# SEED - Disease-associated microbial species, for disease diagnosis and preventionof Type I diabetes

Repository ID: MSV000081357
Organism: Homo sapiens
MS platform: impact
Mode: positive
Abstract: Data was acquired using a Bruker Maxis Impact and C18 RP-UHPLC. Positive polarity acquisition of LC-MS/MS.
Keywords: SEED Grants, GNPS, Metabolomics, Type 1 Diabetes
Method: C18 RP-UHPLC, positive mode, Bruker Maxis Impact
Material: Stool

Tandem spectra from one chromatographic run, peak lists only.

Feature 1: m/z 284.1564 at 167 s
(114.066 5%) (135.082 5%) (144.065 5%) (153.055 5%) (167.069 7%) (172.062 9%) (177.042 5%) (179.003 5%) (191.060 4%) (197.012 4%) (215.023 5%) (215.061 16%) (233.071 15%) (247.139 6%) (265.142 100%) (266.145 20%) (282.143 9%) (284.157 42%)

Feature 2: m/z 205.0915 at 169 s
(100.991 41%) (113.036 15%) (119.002 59%) (126.044 31%) (135.048 14%) (137.013 33%) (139.053 44%) (143.001 15%) (145.018 49%) (148.057 16%) (161.011 16%) (161.066 71%) (163.028 100%) (174.985 18%) (179.024 14%) (181.039 61%) (183.078 28%) (189.045 34%)

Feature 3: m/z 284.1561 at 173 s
(98.975 4%) (114.065 5%) (136.074 5%) (159.035 10%) (177.043 11%) (195.055 9%) (197.014 5%) (220.135 5%) (229.004 5%) (241.077 5%) (247.134 8%) (259.087 9%) (265.143 100%) (265.189 8%) (266.146 21%) (282.141 6%) (282.171 5%) (284.156 30%)

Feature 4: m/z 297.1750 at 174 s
(122.099 5%) (135.046 5%) (151.125 6%) (179.004 6%) (179.117 7%) (181.049 11%) (197.014 14%) (197.129 7%) (215.024 17%) (233.165 5%) (237.033 5%) (251.177 9%) (261.160 17%) (279.172 64%) (280.175 7%) (295.158 11%) (295.202 5%) (297.173 100%)

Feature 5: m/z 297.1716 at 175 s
(107.049 4%) (151.124 5%) (179.155 7%) (181.049 5%) (197.013 9%) (205.171 5%) (215.023 14%) (222.163 5%) (231.055 5%) (233.074 4%) (233.166 24%) (249.067 5%) (251.175 5%) (261.162 40%) (279.174 41%) (295.119 8%) (295.154 11%) (297.170 100%)

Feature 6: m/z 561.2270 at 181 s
(167.071 2%) (213.045 12%) (231.056 51%) (232.057 4%) (249.066 92%) (250.070 9%) (251.070 2%) (267.077 2%) (277.109 2%) (337.108 13%) (338.112 2%) (387.136 100%) (388.139 20%) (389.146 4%) (405.148 6%)

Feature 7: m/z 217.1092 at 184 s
(81.070 21%) (83.050 36%) (91.054 28%) (105.033 34%) (107.084 27%) (111.045 55%) (127.075 27%) (131.001 57%) (149.013 61%) (155.071 100%) (167.026 26%) (173.083 24%) (179.001 29%) (181.055 21%) (197.016 31%) (199.066 73%) (215.022 39%) (215.062 23%)

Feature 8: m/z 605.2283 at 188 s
(167.071 2%) (219.102 1%) (249.115 15%) (250.118 4%) (251.123 2%) (291.124 5%) (320.104 2%) (329.111 1%) (337.110 2%) (363.133 1%) (365.142 5%) (397.131 1%) (495.159 5%) (521.195 2%) (521.695 1%) (590.205 1%) (602.222 1%) (605.229 100%)

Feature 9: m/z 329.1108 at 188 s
(98.976 74%) (105.033 20%) (116.987 43%) (134.997 15%) (149.062 100%) (159.000 17%) (159.083 22%) (165.075 12%) (167.072 63%) (177.008 22%) (181.051 17%) (181.089 11%) (187.078 18%) (219.102 16%) (222.117 11%) (249.115 26%) (327.183 23%) (327.231 13%)

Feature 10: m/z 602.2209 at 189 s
(167.072 2%) (181.051 2%) (182.084 2%) (219.104 4%) (237.115 2%) (249.115 100%) (250.118 14%) (251.124 2%) (256.052 2%) (257.093 2%) (267.126 3%) (291.124 19%) (292.127 2%) (337.108 4%) (345.146 2%) (363.131 2%) (365.138 4%) (379.122 3%)

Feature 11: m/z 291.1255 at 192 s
(109.102 13%) (155.108 10%) (160.992 13%) (163.029 10%) (179.003 26%) (181.048 17%) (189.056 15%) (197.014 57%) (202.110 12%) (207.053 11%) (215.026 83%) (216.029 10%) (216.164 10%) (225.086 10%) (247.105 12%) (251.086 10%) (261.104 12%) (291.124 100%)

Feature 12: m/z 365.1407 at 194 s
(137.062 13%) (167.071 43%) (181.055 13%) (201.044 9%) (215.025 16%) (229.077 9%) (231.095 13%) (247.091 12%) (251.090 10%) (256.053 10%) (261.107 9%) (275.083 12%) (345.180 10%) (349.164 15%) (349.223 11%) (363.196 19%) (363.236 14%) (365.144 100%)

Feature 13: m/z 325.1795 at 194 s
(83.086 43%) (126.093 78%) (136.077 100%) (137.061 32%) (164.072 38%) (165.057 24%) (167.073 9%) (182.084 39%) (200.095 11%) (215.027 7%) (221.166 12%) (231.096 8%) (257.076 7%) (305.141 43%) (305.185 8%) (307.206 12%) (323.151 99%) (323.194 22%)

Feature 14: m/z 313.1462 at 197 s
(98.976 4%) (105.035 36%) (149.062 100%) (150.066 5%) (151.040 13%) (161.066 6%) (163.031 4%) (167.072 5%) (181.050 9%) (233.076 5%) (251.083 4%) (251.182 4%) (275.178 4%) (277.100 4%) (293.191 19%) (311.154 4%) (311.200 19%) (313.148 10%)

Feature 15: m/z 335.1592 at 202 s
(105.036 50%) (149.061 79%) (150.065 22%) (151.071 22%) (161.067 22%) (163.032 18%) (181.049 21%) (189.047 18%) (207.059 27%) (215.027 25%) (233.073 26%) (251.086 18%) (255.069 21%) (267.162 30%) (313.146 24%) (333.189 25%) (333.220 23%) (335.160 100%)

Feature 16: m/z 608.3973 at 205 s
(89.061 5%) (133.088 7%) (182.085 6%) (204.067 5%) (267.162 90%) (268.167 9%) (285.136 16%) (291.127 16%) (319.113 10%) (337.112 7%) (347.164 100%) (348.167 16%) (349.170 6%) (351.186 5%) (363.131 10%) (365.146 21%) (367.177 6%) (381.140 19%)

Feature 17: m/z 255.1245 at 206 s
(105.035 20%) (133.104 14%) (147.094 13%) (189.049 16%) (192.038 18%) (207.190 29%) (210.047 23%) (211.112 81%) (228.058 27%) (234.954 15%) (235.184 100%) (236.188 14%) (238.045 17%) (239.105 18%) (245.075 23%) (253.140 16%) (253.195 66%) (255.127 21%)

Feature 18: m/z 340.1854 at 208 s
(105.035 46%) (136.078 33%) (137.082 17%) (163.078 32%) (164.074 100%) (165.076 33%) (181.054 27%) (181.174 31%) (182.084 16%) (207.059 18%) (224.133 12%) (233.074 27%) (247.090 13%) (251.085 25%) (337.680 35%) (338.114 20%) (338.177 24%) (340.184 29%)

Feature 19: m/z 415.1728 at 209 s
(171.036 3%) (181.052 2%) (189.047 4%) (209.053 6%) (227.064 31%) (228.067 3%) (245.075 90%) (246.078 10%) (263.086 100%) (264.088 11%) (265.088 2%) (281.097 7%) (415.173 7%)

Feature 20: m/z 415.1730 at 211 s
(171.036 3%) (189.047 4%) (209.053 7%) (227.064 33%) (228.068 3%) (245.075 96%) (246.078 9%) (263.086 100%) (264.089 11%) (281.097 6%) (415.171 7%)

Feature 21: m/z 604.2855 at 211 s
(227.064 8%) (245.075 30%) (246.078 3%) (263.086 56%) (264.089 5%) (281.097 4%) (415.173 100%) (416.177 19%) (417.178 4%) (433.184 5%)

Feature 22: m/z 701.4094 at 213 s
(181.054 1%) (263.086 2%) (323.125 3%) (325.139 1%) (341.135 5%) (343.152 1%) (345.129 1%) (359.072 1%) (401.083 5%) (415.171 1%) (429.160 1%) (493.224 2%) (511.232 20%) (512.234 6%) (513.247 6%) (514.248 2%) (515.231 1%) (701.410 100%)

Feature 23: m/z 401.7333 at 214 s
(89.061 49%) (99.045 66%) (111.047 39%) (133.090 42%) (149.063 45%) (161.068 50%) (181.053 42%) (227.066 58%) (245.076 100%) (249.106 49%) (251.086 43%) (263.083 100%) (277.104 47%) (349.191 51%) (379.187 43%) (391.203 49%) (399.214 87%) (399.314 77%)

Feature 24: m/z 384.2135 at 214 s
(89.061 19%) (133.088 18%) (144.081 6%) (161.068 5%) (177.116 13%) (207.060 6%) (231.095 7%) (233.073 6%) (249.108 7%) (251.086 11%) (258.142 47%) (259.146 9%) (277.101 8%) (359.694 6%) (381.203 14%) (381.706 31%) (382.207 11%) (384.214 100%)

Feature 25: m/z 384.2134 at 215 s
(89.062 20%) (133.068 8%) (133.089 21%) (144.081 6%) (177.115 11%) (207.058 10%) (231.096 8%) (249.105 13%) (251.088 13%) (257.135 11%) (258.141 100%) (259.146 19%) (277.104 10%) (365.202 6%) (381.203 15%) (381.706 25%) (382.207 15%) (384.213 83%)

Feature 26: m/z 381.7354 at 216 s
(89.062 16%) (133.088 13%) (144.080 4%) (177.116 7%) (207.061 8%) (218.105 6%) (233.076 4%) (243.119 4%) (251.086 11%) (257.133 9%) (258.142 100%) (259.145 10%) (277.106 5%) (321.131 6%) (359.190 5%) (379.183 7%) (379.218 8%) (380.220 7%)

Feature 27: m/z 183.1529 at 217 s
(72.083 100%) (73.086 3%) (81.072 4%) (91.055 3%) (95.061 8%) (97.067 3%) (105.049 2%) (115.010 4%) (124.102 10%) (136.079 5%) (141.026 3%) (152.133 5%) (155.041 3%) (157.020 4%) (159.037 2%) (174.992 3%) (176.983 3%) (181.173 16%)

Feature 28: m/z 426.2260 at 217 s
(89.062 6%) (180.106 25%) (225.151 12%) (233.076 7%) (251.086 8%) (303.148 6%) (303.180 7%) (305.163 7%) (347.177 9%) (349.192 8%) (375.207 7%) (391.201 10%) (393.219 7%) (423.214 26%) (423.720 19%) (424.219 14%) (424.295 11%) (426.225 100%)

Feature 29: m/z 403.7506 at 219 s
(89.062 100%) (105.036 28%) (133.089 81%) (149.065 15%) (151.044 19%) (174.078 15%) (177.116 46%) (196.091 23%) (207.059 34%) (215.027 24%) (218.104 18%) (225.153 40%) (233.080 45%) (240.115 15%) (251.087 38%) (277.104 34%) (285.073 30%) (381.208 26%)

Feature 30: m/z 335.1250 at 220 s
(105.036 84%) (106.040 6%) (145.021 9%) (149.064 19%) (160.996 12%) (163.033 21%) (179.007 25%) (181.044 13%) (197.018 40%) (207.060 15%) (215.029 54%) (216.032 4%) (225.071 9%) (230.077 100%) (249.051 8%) (267.062 38%) (285.073 50%) (286.077 5%)

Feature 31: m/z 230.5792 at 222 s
(77.041 8%) (95.052 10%) (105.037 100%) (106.040 10%) (117.005 3%) (119.006 2%) (145.022 3%) (149.064 50%) (150.068 7%) (160.996 14%) (163.033 5%) (179.007 30%) (180.012 3%) (181.044 3%) (197.018 49%) (198.022 4%) (215.030 68%) (216.033 6%)

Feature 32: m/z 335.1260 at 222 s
(105.037 84%) (106.040 6%) (145.021 9%) (149.064 17%) (160.996 12%) (163.033 20%) (179.007 24%) (181.044 13%) (197.019 39%) (207.061 15%) (215.030 53%) (216.033 4%) (225.072 9%) (230.078 100%) (249.051 8%) (267.063 38%) (285.074 48%) (286.077 5%)

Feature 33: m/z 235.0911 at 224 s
(60.961 3%) (77.041 6%) (95.052 5%) (105.037 27%) (109.103 3%) (145.101 3%) (150.069 3%) (150.988 6%) (151.126 3%) (163.033 3%) (177.131 3%) (183.000 3%) (197.019 6%) (201.011 5%) (215.030 4%) (219.020 5%) (219.190 3%) (233.085 100%)

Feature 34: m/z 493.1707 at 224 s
(105.036 8%) (151.043 10%) (153.059 8%) (181.055 100%) (182.057 10%) (185.087 18%) (197.018 12%) (215.029 19%) (224.058 8%) (233.086 12%) (267.062 25%) (279.146 23%) (281.144 15%) (283.160 9%) (285.074 39%) (297.158 20%) (388.123 17%) (403.104 9%)

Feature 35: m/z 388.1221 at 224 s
(105.036 100%) (137.063 16%) (149.064 60%) (153.059 16%) (160.995 17%) (163.033 27%) (179.006 28%) (180.108 13%) (181.054 62%) (185.087 12%) (197.019 60%) (215.029 86%) (230.078 27%) (259.152 34%) (260.155 57%) (267.062 46%) (282.094 43%) (285.073 74%)

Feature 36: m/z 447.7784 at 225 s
(89.062 80%) (105.036 14%) (133.089 100%) (144.081 25%) (149.064 36%) (177.117 42%) (180.107 11%) (207.061 14%) (221.144 18%) (233.084 80%) (234.089 56%) (235.091 46%) (240.118 12%) (251.087 15%) (257.077 12%) (275.088 15%) (277.105 16%) (425.236 14%)

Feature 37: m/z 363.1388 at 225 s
(105.037 100%) (149.098 25%) (151.042 25%) (163.035 25%) (163.079 54%) (179.008 24%) (181.055 56%) (186.068 28%) (195.074 27%) (197.017 52%) (204.069 44%) (215.028 66%) (267.063 32%) (285.072 50%) (349.207 55%) (353.117 25%) (361.182 81%) (361.224 65%)

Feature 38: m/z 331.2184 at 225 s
(105.036 10%) (106.039 1%) (119.090 1%) (123.046 1%) (149.064 22%) (150.067 2%) (163.035 1%) (179.004 1%) (181.050 1%) (191.038 3%) (197.018 1%) (215.028 1%) (230.075 1%) (247.090 1%) (255.119 1%) (301.104 2%) (329.203 2%) (331.218 100%)

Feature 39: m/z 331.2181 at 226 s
(81.073 1%) (95.088 1%) (105.037 10%) (123.046 1%) (149.064 23%) (149.099 1%) (150.066 2%) (181.054 1%) (191.039 3%) (197.020 1%) (215.029 1%) (247.095 2%) (255.118 2%) (283.095 1%) (301.105 2%) (315.219 1%) (329.203 2%) (331.219 100%)

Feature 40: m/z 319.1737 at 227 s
(105.036 7%) (106.068 6%) (124.079 4%) (132.085 5%) (134.063 18%) (135.071 10%) (136.079 4%) (148.080 100%) (149.085 12%) (166.091 61%) (167.093 5%) (176.076 14%) (194.086 69%) (195.092 6%) (215.027 5%) (223.141 7%) (259.151 8%) (301.104 5%)

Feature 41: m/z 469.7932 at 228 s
(89.062 46%) (124.084 8%) (133.090 52%) (144.080 13%) (166.094 8%) (177.117 19%) (233.085 16%) (251.085 9%) (261.117 15%) (277.103 8%) (285.168 16%) (301.106 8%) (343.177 17%) (344.183 100%) (345.189 32%) (347.181 21%) (467.275 33%) (468.268 19%)

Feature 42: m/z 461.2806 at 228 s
(89.062 72%) (102.071 18%) (133.090 78%) (177.117 38%) (180.106 34%) (233.085 100%) (234.087 17%) (251.136 18%) (251.169 73%) (261.109 23%) (263.086 19%) (297.169 19%) (321.167 52%) (339.181 40%) (458.259 18%) (459.221 18%) (459.268 19%) (461.282 24%)

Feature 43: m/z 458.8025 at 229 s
(89.063 32%) (133.090 40%) (177.117 16%) (180.108 22%) (232.078 18%) (233.085 100%) (245.076 14%) (249.155 20%) (251.170 29%) (261.110 18%) (263.089 21%) (301.107 21%) (318.144 16%) (331.174 42%) (332.180 13%) (456.257 18%) (456.318 24%) (457.255 22%)

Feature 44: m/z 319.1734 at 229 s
(81.072 14%) (105.035 27%) (134.063 19%) (145.103 15%) (148.080 100%) (149.065 15%) (166.091 56%) (176.076 22%) (190.091 21%) (194.086 54%) (195.090 16%) (197.019 18%) (209.075 16%) (215.030 27%) (216.108 24%) (230.122 19%) (258.119 54%) (285.070 16%)

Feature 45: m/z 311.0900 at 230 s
(92.052 22%) (108.047 39%) (109.051 2%) (110.063 3%) (125.061 3%) (127.054 4%) (141.057 4%) (154.065 11%) (155.073 8%) (156.016 40%) (156.081 100%) (157.084 6%) (173.063 8%) (209.076 3%) (218.029 8%) (230.087 5%) (245.110 12%) (311.090 19%)

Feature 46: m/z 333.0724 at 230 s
(105.036 37%) (149.064 100%) (150.068 15%) (179.006 4%) (191.065 6%) (197.018 10%) (209.076 13%) (215.029 17%) (229.140 15%) (241.106 5%) (243.117 8%) (257.136 66%) (258.138 6%) (285.132 15%) (303.143 6%) (331.161 8%) (331.218 20%) (333.073 31%)

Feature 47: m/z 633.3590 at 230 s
(89.062 5%) (133.089 7%) (177.118 2%) (305.165 3%) (311.089 2%) (321.176 4%) (323.156 8%) (333.073 4%) (335.193 2%) (349.191 3%) (393.223 3%) (437.247 3%) (481.277 5%) (630.351 33%) (630.852 21%) (631.352 11%) (631.852 4%) (633.359 100%)

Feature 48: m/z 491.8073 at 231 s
(89.062 77%) (120.084 13%) (124.083 10%) (133.089 100%) (134.094 9%) (144.081 34%) (166.094 13%) (177.118 54%) (180.107 16%) (221.145 17%) (233.084 18%) (233.172 17%) (251.089 9%) (281.181 13%) (303.151 11%) (469.265 10%) (489.288 12%) (490.258 14%)

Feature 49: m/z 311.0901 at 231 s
(92.052 22%) (108.047 40%) (109.050 2%) (110.063 3%) (125.062 3%) (127.054 4%) (141.057 4%) (154.065 11%) (155.073 9%) (156.016 43%) (156.081 100%) (157.084 6%) (173.063 9%) (209.076 3%) (218.029 9%) (230.086 5%) (245.110 14%) (311.090 18%)

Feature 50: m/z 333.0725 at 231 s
(105.036 38%) (149.064 100%) (150.068 13%) (181.054 9%) (197.018 11%) (209.075 9%) (212.113 6%) (214.127 6%) (215.030 16%) (215.125 7%) (229.140 18%) (243.120 20%) (257.135 80%) (258.140 8%) (285.132 40%) (331.161 6%) (331.217 7%) (333.073 26%)

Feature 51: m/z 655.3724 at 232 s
(89.062 3%) (133.089 4%) (177.117 2%) (305.167 2%) (311.089 3%) (337.114 2%) (338.118 2%) (349.197 2%) (393.220 3%) (437.248 3%) (461.186 2%) (481.276 2%) (525.303 2%) (652.364 26%) (652.865 16%) (653.367 8%) (653.871 3%) (655.372 100%)

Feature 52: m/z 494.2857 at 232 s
(89.062 10%) (133.088 11%) (166.093 3%) (177.117 6%) (180.107 5%) (181.054 4%) (206.090 3%) (215.027 4%) (233.084 3%) (267.163 5%) (283.160 4%) (353.136 3%) (397.026 3%) (474.374 7%) (491.280 11%) (491.779 7%) (492.279 8%) (494.286 100%)

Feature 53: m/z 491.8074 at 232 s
(89.062 100%) (133.089 84%) (144.082 17%) (177.118 36%) (180.106 38%) (181.055 21%) (215.030 18%) (233.084 39%) (279.137 17%) (279.164 21%) (281.140 19%) (281.181 25%) (303.149 40%) (397.026 17%) (474.371 61%) (475.374 19%) (489.280 58%) (490.287 33%)

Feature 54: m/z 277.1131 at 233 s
(91.056 7%) (105.036 25%) (117.072 9%) (133.068 7%) (191.063 8%) (197.019 9%) (207.041 19%) (209.075 9%) (211.082 38%) (215.029 10%) (225.051 28%) (225.098 15%) (234.957 15%) (237.098 14%) (251.068 10%) (260.208 9%) (269.079 16%) (277.114 100%)

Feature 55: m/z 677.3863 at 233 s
(89.062 3%) (133.090 5%) (305.166 3%) (333.072 2%) (337.115 2%) (349.194 2%) (351.225 2%) (365.149 5%) (367.221 2%) (393.222 2%) (437.251 3%) (481.275 3%) (525.305 2%) (674.378 28%) (674.881 17%) (675.383 9%) (675.881 3%) (677.388 100%)

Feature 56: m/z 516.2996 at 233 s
(89.062 6%) (133.089 9%) (144.081 5%) (166.096 2%) (177.117 5%) (180.107 2%) (188.109 1%) (193.165 1%) (211.176 2%) (221.145 2%) (233.083 2%) (277.112 3%) (305.145 1%) (357.190 2%) (513.291 13%) (513.794 7%) (514.292 4%) (516.301 100%)

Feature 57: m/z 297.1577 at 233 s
(105.036 10%) (107.051 9%) (125.063 8%) (160.996 20%) (179.007 36%) (197.017 63%) (199.080 9%) (209.171 8%) (211.081 37%) (215.029 100%) (216.032 8%) (225.098 11%) (233.040 7%) (252.178 7%) (267.063 7%) (285.075 8%) (293.162 24%) (295.160 51%)

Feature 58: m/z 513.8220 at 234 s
(89.062 48%) (102.070 10%) (124.084 17%) (133.090 100%) (144.081 20%) (166.096 17%) (177.118 56%) (180.108 13%) (221.145 14%) (233.084 17%) (277.111 12%) (305.143 11%) (318.181 22%) (386.258 14%) (511.276 13%) (511.304 13%) (511.343 11%) (512.299 11%)

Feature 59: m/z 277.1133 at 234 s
(105.037 6%) (107.052 4%) (123.084 4%) (146.100 5%) (149.102 4%) (159.095 5%) (189.027 4%) (193.045 5%) (207.038 13%) (211.081 3%) (215.031 6%) (225.050 15%) (234.958 10%) (251.065 5%) (252.969 6%) (269.079 11%) (275.180 4%) (277.113 100%)

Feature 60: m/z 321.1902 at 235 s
(83.088 11%) (108.084 67%) (109.088 7%) (126.095 32%) (136.080 72%) (148.079 10%) (150.095 100%) (151.098 7%) (166.091 7%) (168.107 71%) (178.091 43%) (196.102 26%) (233.172 11%) (251.068 10%) (261.166 7%) (269.078 15%) (275.184 9%) (319.162 17%)

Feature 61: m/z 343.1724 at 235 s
(95.088 10%) (99.047 14%) (105.037 87%) (109.105 9%) (123.083 14%) (125.101 14%) (137.099 12%) (139.081 10%) (149.100 13%) (153.099 10%) (163.080 77%) (181.055 13%) (209.209 9%) (215.029 11%) (225.051 12%) (341.204 9%) (341.261 9%) (343.175 100%)

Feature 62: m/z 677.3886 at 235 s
(89.063 17%) (133.089 23%) (177.118 8%) (323.157 6%) (335.196 9%) (337.116 15%) (351.225 6%) (365.147 25%) (366.153 6%) (393.219 6%) (430.212 8%) (437.248 8%) (481.280 6%) (674.378 44%) (674.881 25%) (675.380 18%) (675.878 6%) (677.388 100%)

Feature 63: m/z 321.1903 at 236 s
(83.088 22%) (108.084 79%) (109.086 7%) (126.095 35%) (134.100 6%) (136.080 82%) (137.083 9%) (150.096 100%) (151.099 8%) (168.107 76%) (178.092 35%) (196.103 23%) (233.172 9%) (259.094 10%) (261.168 8%) (275.182 7%) (277.104 6%) (319.163 16%)

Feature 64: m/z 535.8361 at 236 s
(89.062 77%) (102.071 13%) (124.082 14%) (133.090 100%) (144.082 38%) (166.095 21%) (177.117 62%) (180.107 28%) (221.145 12%) (233.084 17%) (277.104 24%) (323.155 17%) (337.116 16%) (347.178 13%) (377.153 15%) (533.249 11%) (533.308 32%) (534.311 20%)

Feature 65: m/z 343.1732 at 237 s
(95.052 11%) (95.089 11%) (105.037 100%) (106.040 13%) (123.084 14%) (133.104 11%) (151.079 13%) (163.080 95%) (181.053 12%) (215.028 12%) (241.082 14%) (259.092 30%) (267.058 13%) (277.107 29%) (305.073 20%) (323.082 36%) (341.200 14%) (341.252 11%)

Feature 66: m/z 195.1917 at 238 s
(95.063 14%) (96.070 3%) (105.045 2%) (107.051 2%) (109.079 4%) (123.083 4%) (125.112 3%) (137.101 2%) (138.120 37%) (139.125 7%) (151.128 9%) (152.135 30%) (153.136 2%) (165.145 2%) (166.151 2%) (171.038 2%) (189.050 2%) (195.193 100%)

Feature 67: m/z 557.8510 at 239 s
(89.062 66%) (102.071 11%) (133.090 100%) (144.082 36%) (151.043 11%) (155.105 12%) (166.095 23%) (177.118 49%) (180.108 14%) (221.145 15%) (259.094 17%) (277.105 30%) (349.174 11%) (357.172 21%) (415.168 13%) (555.206 10%) (555.338 10%) (556.315 11%)

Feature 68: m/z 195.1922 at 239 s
(91.057 3%) (93.076 1%) (95.064 13%) (96.071 3%) (105.074 2%) (107.053 1%) (108.070 1%) (109.080 5%) (119.087 2%) (125.112 3%) (138.119 31%) (139.126 9%) (151.128 8%) (152.136 31%) (153.141 2%) (165.145 5%) (174.986 2%) (195.192 100%)

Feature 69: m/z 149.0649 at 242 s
(77.042 22%) (91.057 4%) (95.052 31%) (103.057 3%) (105.038 100%) (106.042 6%) (149.065 17%)

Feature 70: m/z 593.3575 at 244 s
(343.179 72%) (344.186 100%) (345.190 22%) (346.193 2%) (466.253 2%) (467.259 2%) (468.268 24%) (469.275 21%) (470.279 6%) (591.342 6%) (593.358 38%)

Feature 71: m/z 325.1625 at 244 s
(110.063 6%) (123.085 5%) (124.081 5%) (125.089 7%) (126.096 5%) (133.107 7%) (144.086 14%) (149.102 5%) (151.128 6%) (159.087 5%) (165.146 6%) (305.188 6%) (305.234 5%) (306.220 10%) (307.250 8%) (323.195 100%) (323.246 8%) (325.166 8%)

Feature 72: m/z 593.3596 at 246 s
(126.096 3%) (166.093 3%) (343.180 76%) (344.187 100%) (345.194 62%) (346.198 10%) (466.254 2%) (467.260 2%) (468.270 22%) (469.276 20%) (470.286 95%) (471.289 22%) (472.291 2%) (591.344 8%) (593.360 34%)

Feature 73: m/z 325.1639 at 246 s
(105.073 5%) (123.050 6%) (124.081 6%) (126.096 6%) (131.090 6%) (144.087 21%) (157.081 7%) (159.122 5%) (249.157 13%) (254.082 6%) (288.208 9%) (305.186 7%) (305.238 6%) (306.220 8%) (307.255 12%) (323.157 15%) (323.196 100%) (323.247 8%)

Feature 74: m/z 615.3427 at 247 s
(190.091 24%) (202.092 44%) (315.181 27%) (327.181 26%) (345.195 16%) (365.163 22%) (366.170 18%) (367.178 28%) (401.158 13%) (470.287 28%) (490.252 19%) (491.258 21%) (492.268 100%) (493.272 27%) (595.374 28%) (596.380 13%) (613.327 14%) (615.343 64%)
